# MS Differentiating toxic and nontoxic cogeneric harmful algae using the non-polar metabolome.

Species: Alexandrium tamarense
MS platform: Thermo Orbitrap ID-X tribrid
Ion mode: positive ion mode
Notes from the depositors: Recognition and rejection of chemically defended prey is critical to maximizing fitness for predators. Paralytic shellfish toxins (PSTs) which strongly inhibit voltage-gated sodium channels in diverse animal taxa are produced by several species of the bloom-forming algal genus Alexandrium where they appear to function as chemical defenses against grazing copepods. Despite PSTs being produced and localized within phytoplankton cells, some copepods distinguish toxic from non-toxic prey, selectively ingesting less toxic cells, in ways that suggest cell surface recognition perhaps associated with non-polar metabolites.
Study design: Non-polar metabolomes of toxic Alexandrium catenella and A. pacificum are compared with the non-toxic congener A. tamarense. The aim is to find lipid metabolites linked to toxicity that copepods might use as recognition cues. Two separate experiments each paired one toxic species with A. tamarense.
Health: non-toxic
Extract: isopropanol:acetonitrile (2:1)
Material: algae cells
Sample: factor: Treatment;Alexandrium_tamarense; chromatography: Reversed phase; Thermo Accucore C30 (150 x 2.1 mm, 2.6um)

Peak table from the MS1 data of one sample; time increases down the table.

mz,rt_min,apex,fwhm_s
747.662,4.86,3.2e6,4
707.491,4.86,3.2e6,7
1398.989,4.86,2.6e6,5
721.507,4.86,1.2e6,8
792.606,4.86,1.2e6,5
1326.904,4.86,1.1e6,4
706.496,4.86,1.1e6,5
906.682,4.86,7.1e5,4
1384.974,4.86,6.2e5,4
722.527,4.86,1.3e6,8
711.521,4.86,1.0e6,8
173.449,4.86,8.8e5,7
173.448,4.87,6.1e5,8
1325.900,4.88,7.1e5,5
738.550,4.88,7.1e5,7
694.496,4.88,5.3e5,6
907.685,4.88,5.2e5,4
633.528,4.88,5.0e5,5
964.666,4.88,4.9e5,14
808.630,4.88,4.9e5,4
723.531,4.89,6.4e5,3
701.410,4.90,4.1e5,6
791.549,4.91,4.9e5,9
778.559,4.96,7.8e5,5
984.692,4.96,5.8e5,5
1068.786,4.96,4.0e5,5
870.682,4.97,2.5e6,4
1054.771,4.97,5.5e5,4
405.213,4.97,4.7e5,16
478.389,4.97,1.5e6,15
582.509,4.97,1.3e6,4
492.405,4.97,7.5e5,19
794.651,4.97,4.4e5,4
587.465,4.98,1.0e6,4
907.714,4.98,6.1e5,4
960.692,4.98,4.5e5,5
1044.786,4.98,4.4e5,6
826.557,4.99,8.1e5,6
1030.771,4.99,6.3e5,5
848.539,4.99,4.4e5,6
988.724,4.99,4.1e5,5
479.494,5.00,2.0e6,6
566.598,5.00,1.4e6,6
580.614,5.00,9.7e5,6
770.651,5.01,8.2e5,5
656.525,5.01,4.0e5,6
682.541,5.02,8.0e5,6
944.718,5.06,5.1e5,8
436.342,5.08,1.4e6,21
650.572,5.08,4.0e5,5
413.266,5.09,7.7e5,19
692.619,5.09,7.1e5,4
416.373,5.09,5.6e5,15
706.635,5.09,5.4e5,4
637.480,5.09,4.4e5,5
632.525,5.10,8.2e5,6
696.650,5.10,1.5e6,4
964.724,5.13,5.7e5,5
1020.786,5.13,5.3e5,5
705.614,5.13,5.0e5,6
1006.771,5.14,7.5e5,5
800.617,5.14,6.8e5,6
620.682,5.14,6.6e5,6
936.692,5.15,6.0e5,4
684.203,5.16,3.5e6,4
572.525,5.16,5.1e5,4
663.454,5.17,9.1e5,5
708.512,5.18,8.7e5,6
761.677,5.20,1.2e6,7
693.578,5.21,4.1e5,5
625.643,5.21,5.9e5,2
1263.737,5.21,5.3e5,6
763.557,5.21,4.2e5,4
994.713,5.21,3.9e5,6
1014.739,5.22,1.2e6,4
1070.802,5.22,1.2e6,4
1056.786,5.23,1.7e6,4
741.575,5.23,1.7e6,4
582.593,5.23,1.5e6,4
764.651,5.23,5.4e5,4
991.663,5.23,4.7e5,3
624.640,5.24,3.1e6,4
638.656,5.24,2.5e6,4
986.708,5.24,1.7e6,5
633.557,5.24,4.0e5,6
1068.669,5.25,2.0e6,4
928.663,5.25,1.1e6,3
944.718,5.25,5.0e5,5
801.607,5.25,4.5e5,4
636.556,5.26,2.3e6,4
794.591,5.26,1.0e6,5
629.454,5.26,8.3e5,3
313.274,5.26,6.9e5,5
681.468,5.26,5.5e5,3
1199.016,5.26,4.6e5,3
1010.708,5.26,4.1e5,4
864.635,5.26,4.0e5,5
573.488,5.27,2.4e6,4
522.597,5.27,7.4e5,4
335.258,5.27,6.2e5,4
591.498,5.28,3.2e6,4
1815.212,5.28,9.8e5,4
983.630,5.28,6.1e5,6
1587.134,5.28,5.0e5,4
1522.011,5.29,3.6e6,4
1500.029,5.29,2.1e6,4
792.575,5.29,1.5e6,6
1545.087,5.29,1.3e6,4
982.627,5.29,5.1e5,5
1012.663,5.30,1.6e6,3
1482.019,5.30,9.7e5,4
966.682,5.30,6.1e5,15
173.448,5.30,5.3e5,7
659.572,5.30,5.0e5,6
1092.807,5.30,4.2e5,4
954.595,5.31,1.6e6,8
928.723,5.31,5.8e5,18
1142.823,5.31,5.1e5,6
1817.059,5.31,4.3e5,5
1801.057,5.31,4.1e5,3
999.652,5.31,4.0e5,8
1055.656,5.31,3.8e5,6
894.529,5.32,1.9e6,5
532.439,5.32,9.0e5,4
887.569,5.32,8.7e5,7
800.604,5.32,6.6e5,16
1056.659,5.32,4.6e5,4
914.544,5.33,9.0e5,6
1088.833,5.33,8.8e5,5
634.541,5.33,8.1e5,6
950.687,5.33,7.0e5,16
934.520,5.33,6.2e5,5
515.413,5.33,4.5e5,5
1727.121,5.33,2.5e6,4
998.648,5.33,2.2e6,4
1840.049,5.33,1.5e6,4
1905.172,5.33,7.3e5,6
1863.126,5.33,4.1e5,4
888.572,5.34,5.1e5,7
949.675,5.35,5.9e5,10
998.648,5.36,1.8e6,3
546.525,5.36,4.0e5,4
564.535,5.37,1.6e6,5
840.573,5.37,6.1e5,5
1572.026,5.38,2.1e6,3
1012.664,5.38,7.9e5,2
714.521,5.38,7.5e5,4
1595.102,5.38,6.3e5,3
1551.048,5.38,5.6e5,3
944.718,5.38,4.9e5,7
967.685,5.38,3.9e5,23
760.588,5.39,1.1e6,5
924.693,5.39,4.1e5,4
756.635,5.40,2.4e6,5
526.519,5.40,1.7e6,4
1028.656,5.40,7.2e5,2
1834.061,5.40,6.3e5,5
800.617,5.40,3.9e5,4
641.514,5.41,2.2e6,6
1304.003,5.41,1.9e6,5
1014.642,5.41,1.4e6,2
623.504,5.41,1.1e6,6
679.470,5.41,4.7e5,7
908.740,5.41,4.0e5,3
313.274,5.42,1.8e6,6
1588.021,5.42,1.6e6,4
970.590,5.42,8.7e5,6
881.543,5.42,6.9e5,5
1611.097,5.42,6.5e5,4
921.538,5.42,5.5e5,6
1850.057,5.43,3.0e6,4
1566.039,5.43,1.7e6,4
173.448,5.43,3.9e5,8
909.523,5.44,6.8e5,2
1938.164,5.44,5.8e5,4
947.514,5.44,3.2e6,6
779.565,5.44,1.5e6,4
928.723,5.44,4.2e5,8
1040.669,5.44,4.0e5,7
868.535,5.45,3.3e6,4
939.548,5.45,1.7e6,6
923.517,5.45,6.8e5,5
1024.674,5.45,6.8e5,4
693.614,5.45,6.5e5,4
923.554,5.46,2.1e6,4
948.671,5.46,7.1e5,10
1330.018,5.46,4.4e5,4
452.483,5.47,2.7e6,7
945.535,5.47,6.1e5,4
712.588,5.48,1.3e6,4
689.512,5.49,2.1e6,5
719.630,5.49,1.3e6,5
539.587,5.49,4.5e5,7
994.627,5.49,4.0e5,4
956.755,5.50,1.2e6,4
889.512,5.50,8.3e5,5
886.677,5.50,8.1e5,6
970.771,5.50,7.6e5,4
914.708,5.50,7.5e5,5
838.635,5.50,6.8e5,4
1012.724,5.50,4.9e5,5
810.603,5.51,2.8e6,4
815.559,5.51,7.0e5,4
1096.818,5.51,4.1e5,6
638.514,5.52,1.9e6,4
1082.802,5.52,5.9e5,5
416.373,5.52,5.0e5,10
615.438,5.53,2.4e6,5
750.559,5.54,4.8e5,11
851.568,5.54,4.5e5,5
478.498,5.56,7.7e5,5
478.389,5.56,1.5e6,9
492.405,5.56,7.6e5,9
436.342,5.57,1.5e6,9
413.266,5.58,9.2e5,8
733.609,5.58,5.7e5,6
819.594,5.58,5.4e5,6
945.535,5.60,4.8e5,4
1010.658,5.60,4.4e5,5
891.527,5.60,4.4e5,7
563.465,5.61,1.3e6,3
1103.940,5.61,8.3e5,3
558.509,5.62,4.4e5,4
1471.154,5.64,5.9e5,3
585.528,5.64,4.1e5,2
998.666,5.65,1.1e6,6
1816.387,5.66,1.5e6,3
1497.170,5.66,1.2e6,4
900.961,5.67,3.9e5,6
549.488,5.68,5.8e5,4
931.181,5.68,5.0e5,5
584.525,5.68,2.8e6,5
526.567,5.68,1.2e6,7
173.448,5.68,7.0e5,7
1042.791,5.68,5.9e5,4
554.598,5.68,5.0e5,4
906.681,5.68,4.1e5,7
589.480,5.69,2.3e6,4
832.606,5.69,1.1e6,4
1155.971,5.69,1.0e6,4
673.588,5.69,8.4e5,3
503.491,5.69,7.6e5,4
800.604,5.69,7.6e5,6
925.568,5.69,5.2e5,2
1069.982,5.69,4.5e5,4
710.572,5.70,3.0e6,4
962.011,5.70,6.9e5,5
871.787,5.70,5.0e5,6
920.697,5.70,4.8e5,6
938.708,5.70,4.3e5,7
507.525,5.71,1.9e6,4
594.630,5.71,1.0e6,3
928.724,5.71,7.7e5,7
608.645,5.71,5.9e5,3
695.570,5.71,3.9e5,6
988.724,5.72,2.7e6,5
1058.802,5.72,2.2e6,4
755.591,5.72,1.3e6,4
1847.238,5.72,1.0e6,4
921.538,5.72,7.8e5,4
715.527,5.72,6.6e5,3
665.533,5.72,6.4e5,2
1508.158,5.72,5.8e5,3
993.679,5.72,5.6e5,3
1526.075,5.72,5.5e5,3
665.512,5.72,5.4e5,3
660.577,5.72,5.1e5,6
849.517,5.73,2.5e6,4
660.556,5.73,1.9e6,5
1420.050,5.73,1.7e6,3
1072.817,5.73,1.4e6,4
1016.755,5.73,1.2e6,4
1042.672,5.73,9.8e5,2
1870.223,5.73,5.6e5,2
950.636,5.73,4.2e5,4
634.541,5.73,4.2e5,6
733.609,5.74,2.4e6,4
778.667,5.74,8.8e5,4
820.714,5.74,6.4e5,5
936.622,5.74,6.1e5,4
794.609,5.74,5.0e5,8
950.687,5.75,4.2e5,6
910.523,5.77,9.9e5,5
1043.670,5.77,7.3e5,6
173.449,5.77,4.6e5,6
766.577,5.78,3.0e6,7
1900.071,5.78,9.4e5,4
1965.193,5.78,8.3e5,4
1029.654,5.78,6.9e5,10
964.532,5.78,5.0e5,6
1979.210,5.78,4.8e5,3
1877.081,5.78,4.5e5,3
584.561,5.78,4.4e5,4
1085.666,5.78,4.3e5,4
1923.146,5.78,4.2e5,3
970.713,5.78,3.9e5,6
1846.062,5.79,8.9e5,4
1054.684,5.79,4.6e5,7
1029.518,5.79,4.3e5,8
924.524,5.79,4.2e5,4
1122.833,5.80,2.6e6,4
1066.771,5.80,1.9e6,5
771.533,5.80,3.9e5,8
1108.817,5.81,3.6e6,5
566.551,5.82,3.6e6,4
548.540,5.82,1.0e6,4
1043.695,5.82,6.0e5,4
806.591,5.83,6.8e5,5
588.533,5.83,6.5e5,4
653.656,5.83,4.5e5,4
758.222,5.86,2.0e6,4
1012.637,5.86,4.6e5,9
984.606,5.87,2.0e6,4
610.541,5.89,2.9e6,5
615.496,5.89,1.2e6,5
507.525,5.89,5.4e5,6
974.539,5.90,5.9e5,6
865.511,5.97,5.5e5,6
766.577,5.98,5.1e5,5
958.771,5.99,3.3e6,4
972.786,5.99,2.1e6,5
916.724,5.99,1.8e6,4
888.692,5.99,1.6e6,5
893.648,6.00,8.6e5,5
917.579,6.03,4.3e5,6
951.584,6.04,4.7e5,6
973.566,6.04,3.9e5,5
1084.839,6.05,5.3e5,4
982.771,6.08,5.6e5,6
1022.802,6.09,3.0e6,6
938.708,6.09,2.6e6,5
966.739,6.09,2.5e6,6
943.663,6.09,1.2e6,6
965.719,6.10,4.1e5,6
1110.833,6.12,4.3e5,4
656.674,6.12,4.0e5,2
590.548,6.14,3.0e6,4
655.671,6.14,1.1e6,4
669.687,6.15,6.5e5,4
613.624,6.15,5.8e5,4
687.604,6.16,5.3e5,5
709.586,6.16,4.3e5,4
820.607,6.17,7.1e5,4
766.577,6.17,5.1e5,6
652.672,6.18,3.4e6,6
587.549,6.18,4.0e5,6
666.687,6.19,3.6e6,5
966.572,6.19,2.1e6,5
610.625,6.19,1.6e6,6
989.561,6.19,1.4e6,5
907.522,6.20,9.2e5,5
1057.686,6.21,4.6e5,5
882.551,6.22,7.5e5,5
830.687,6.22,4.2e5,4
876.671,6.22,4.1e5,12
1117.774,6.22,4.0e5,4
837.517,6.26,7.2e5,5
958.771,6.27,4.1e5,4
1060.818,6.28,1.2e6,4
990.739,6.28,7.6e5,5
1074.833,6.28,6.4e5,4
1018.771,6.28,5.4e5,4
995.695,6.28,4.1e5,4
925.488,6.31,1.7e6,5
1030.603,6.31,8.5e5,4
984.786,6.32,2.1e6,4
959.494,6.32,2.0e6,4
965.481,6.32,6.2e5,5
1086.833,6.32,6.2e5,4
1044.619,6.32,5.7e5,4
1016.755,6.32,4.7e5,5
1100.849,6.32,4.0e5,4
686.572,6.33,1.3e6,5
914.708,6.33,1.2e6,5
998.802,6.33,1.2e6,4
942.740,6.33,1.1e6,4
922.771,6.33,9.4e5,4
866.708,6.33,7.4e5,4
919.664,6.33,5.4e5,4
908.755,6.34,1.7e6,4
838.677,6.34,7.3e5,4
644.561,6.34,5.4e5,4
677.656,6.35,8.6e5,4
635.609,6.36,8.5e5,4
590.551,6.36,8.0e5,4
938.708,6.36,5.3e5,4
691.671,6.36,5.2e5,4
1022.802,6.36,4.8e5,4
612.533,6.36,4.6e5,4
480.514,6.37,1.8e6,5
1008.786,6.37,7.6e5,4
567.619,6.37,4.6e5,4
1136.849,6.37,4.5e5,4
966.739,6.37,4.3e5,5
1210.943,6.37,3.9e5,3
1554.106,6.38,1.2e6,4
905.640,6.39,5.5e5,4
883.585,6.40,2.7e6,4
1166.787,6.40,2.2e6,4
948.708,6.40,1.3e6,4
